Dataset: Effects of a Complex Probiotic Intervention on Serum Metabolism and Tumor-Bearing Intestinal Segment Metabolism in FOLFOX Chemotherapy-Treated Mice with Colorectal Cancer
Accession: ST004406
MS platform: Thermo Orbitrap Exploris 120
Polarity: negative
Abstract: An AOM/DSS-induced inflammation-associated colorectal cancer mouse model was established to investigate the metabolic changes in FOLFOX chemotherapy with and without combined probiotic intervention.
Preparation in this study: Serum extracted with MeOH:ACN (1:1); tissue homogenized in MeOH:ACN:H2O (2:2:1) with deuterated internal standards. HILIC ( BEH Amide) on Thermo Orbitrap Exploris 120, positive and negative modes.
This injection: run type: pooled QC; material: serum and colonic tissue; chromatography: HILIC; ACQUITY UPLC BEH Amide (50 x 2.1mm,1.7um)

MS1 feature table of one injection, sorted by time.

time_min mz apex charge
0.11 146.965 1.7e6 -
0.15 94.984 2.7e4 -
0.19 119.016 1.1e6 -
0.19 248.972 2.2e5 -
0.22 73.029 9.0e5 -
0.23 368.972 1.6e6 -
0.24 353.213 1.9e6 -
0.25 301.038 1.7e6 -
0.26 941.201 1.8e6 -
0.26 243.052 1.8e6 -
0.26 1010.753 1.8e6 1
0.26 400.032 1.6e6 -
0.26 294.004 1.5e6 -
0.26 507.028 1.5e6 -
0.26 301.004 1.3e6 -
0.26 316.056 1.3e6 -
0.26 871.180 1.3e6 -
0.35 377.209 1.3e6 -
0.35 1085.794 1.1e6 -
0.36 423.219 8.2e5 -
0.37 599.442 1.9e6 -
0.37 647.440 1.2e6 -
0.37 73.029 9.9e5 -
0.38 645.426 1.8e6 -
0.38 70.312 1.3e6 -
0.38 567.528 9.5e5 -
0.39 173.071 1.6e6 -
0.39 148.040 1.5e6 -
0.39 215.001 1.5e6 -
0.39 573.427 1.4e6 -
0.39 325.182 1.2e6 -
0.39 311.168 1.0e6 -
0.39 349.202 1.0e6 -
0.41 133.991 1.5e6 -
0.42 775.547 1.2e6 -
0.42 465.303 4.9e5 -
0.43 309.206 1.7e6 -
0.43 501.393 1.4e6 1
0.43 195.102 1.4e6 -
0.43 503.409 1.1e6 -
0.43 263.999 1.0e6 -
0.43 99.008 7.2e5 -
0.43 231.076 6.9e5 -
0.43 291.195 6.1e5 -
0.44 555.439 1.6e6 -
0.44 279.159 1.4e6 -
0.44 819.550 1.1e6 -
0.44 211.058 1.1e6 -
0.44 146.965 9.3e5 -
0.44 477.393 9.1e5 -
0.44 247.082 8.6e5 -
0.44 869.676 7.9e5 -
0.44 263.164 6.2e5 -
0.44 211.133 5.5e5 -
0.44 449.362 5.4e5 -
0.44 76.970 4.7e5 -
0.44 257.211 4.6e5 -
0.45 183.102 1.8e6 -
0.45 233.117 1.3e6 -
0.45 791.531 1.2e6 1
0.45 793.541 1.2e6 -
0.45 221.081 1.1e6 -
0.45 447.346 8.4e5 -
0.45 475.377 7.7e5 -
0.45 164.035 7.5e5 -
0.45 425.253 5.1e5 -
0.45 155.107 4.6e5 -
0.45 219.174 4.5e5 -
0.45 865.640 4.4e5 -
0.45 789.514 4.3e5 -
0.45 347.184 4.0e5 -
0.45 863.627 3.0e5 -
0.45 553.372 2.7e5 -
0.46 780.479 1.9e6 1
0.46 284.960 1.3e6 -
0.46 429.300 1.2e6 -
0.46 769.543 6.0e5 -
0.46 255.195 3.9e5 -
0.46 197.117 3.1e5 -
0.46 415.147 2.7e5 -
0.46 641.393 2.6e5 -
0.47 180.826 1.7e6 -
0.47 184.822 1.6e6 -
0.47 160.842 1.6e6 -
0.47 242.048 1.4e6 -
0.47 762.581 1.3e6 -
0.47 864.508 1.2e6 1
0.47 198.798 1.1e6 -
0.47 783.480 1.1e6 1
0.47 286.958 1.0e6 -
0.47 180.841 9.5e5 -
0.47 162.840 8.0e5 -
0.47 142.917 7.6e5 -
0.47 158.844 7.6e5 -
0.47 529.424 7.3e5 -
0.47 174.055 6.5e5 -
0.47 393.163 5.8e5 -
0.47 959.608 5.7e5 1
0.47 395.161 5.5e5 -
0.47 305.956 5.5e5 -
0.47 200.796 5.4e5 -
0.47 196.800 5.1e5 -
0.47 303.958 4.7e5 -
0.47 904.614 4.7e5 -
0.47 224.032 4.4e5 -
0.47 961.623 4.2e5 -
0.47 153.019 4.1e5 -
0.47 231.933 3.7e5 -
0.47 141.091 3.3e5 -
0.47 240.006 3.0e5 -
0.48 836.477 1.2e6 1
0.48 243.043 1.2e6 -
0.48 271.976 1.0e6 -
0.48 129.091 9.2e5 -
0.48 178.843 8.0e5 -
0.48 140.919 6.1e5 -
0.48 140.986 6.1e5 -
0.48 197.042 5.9e5 -
0.48 840.492 5.9e5 1
0.48 862.479 5.3e5 1
0.48 987.640 5.3e5 1
0.48 890.505 5.2e5 -
0.48 233.931 5.2e5 -
0.48 884.477 5.0e5 -
0.48 860.478 4.5e5 1
0.48 900.630 3.7e5 -
0.48 419.315 3.4e5 -
0.48 235.929 3.2e5 -
0.48 403.188 2.8e5 -
0.48 431.142 2.8e5 -
0.48 1011.639 2.8e5 -
0.48 870.678 2.7e5 -
0.48 201.024 2.2e5 -
0.48 446.191 1.5e5 -
0.49 273.974 1.0e6 -
0.49 258.963 8.5e5 -
0.49 888.507 5.1e5 -
0.49 873.597 2.5e5 -
0.49 527.408 2.1e5 -
0.51 210.007 1.3e6 -
0.51 445.140 1.2e6 -
0.51 871.688 1.2e6 1
0.51 443.142 1.2e6 -
0.51 412.983 1.0e6 -
0.51 125.035 9.4e5 -
0.51 410.985 9.4e5 -
0.51 363.216 8.3e5 -
0.51 256.966 7.9e5 -
0.51 473.362 7.6e5 -
0.51 496.272 7.4e5 1
0.51 763.594 6.9e5 1
0.51 172.957 6.4e5 -
0.51 789.610 4.9e5 -
0.51 165.894 3.9e5 -
0.51 228.953 3.8e5 -
0.51 208.064 3.1e5 -
0.51 222.764 3.1e5 -
0.51 759.563 2.2e5 -
0.51 887.481 2.1e5 -
0.52 189.003 1.1e6 -
0.52 155.001 9.5e5 -
0.52 217.002 9.2e5 -
0.52 207.050 7.7e5 -
0.52 531.298 6.2e5 -
0.52 151.947 5.3e5 -
0.52 169.849 2.6e5 -
0.52 127.039 2.2e5 -
0.52 885.481 2.1e5 -
0.52 334.209 2.1e5 -
0.52 451.378 2.0e5 -
0.52 249.024 1.8e5 -
0.53 573.450 4.3e5 -
0.53 145.036 3.7e5 -
0.53 792.575 3.6e5 -
0.53 227.164 3.3e5 -
0.53 342.173 2.8e5 -
0.53 178.050 2.7e5 -
0.54 878.627 1.3e6 -
0.54 164.035 1.1e6 -
0.54 880.644 9.9e5 -
0.54 914.505 8.6e5 -
0.54 109.040 8.1e5 -
0.54 974.603 7.0e5 -
0.54 159.102 6.2e5 -
0.54 886.479 4.9e5 -
0.54 295.154 4.6e5 -
0.54 913.510 4.1e5 -
0.54 97.040 3.0e5 -
0.54 1008.612 2.9e5 -
0.54 889.512 2.8e5 -
0.55 99.290 1.5e6 -
0.55 98.955 1.2e6 -
0.55 882.614 1.1e6 1
0.55 255.087 1.1e6 -
0.55 147.029 1.1e6 -
0.55 180.033 9.5e5 -
0.55 211.071 7.9e5 -
0.55 99.066 6.7e5 -
0.55 897.642 5.9e5 -
0.55 196.010 5.2e5 -
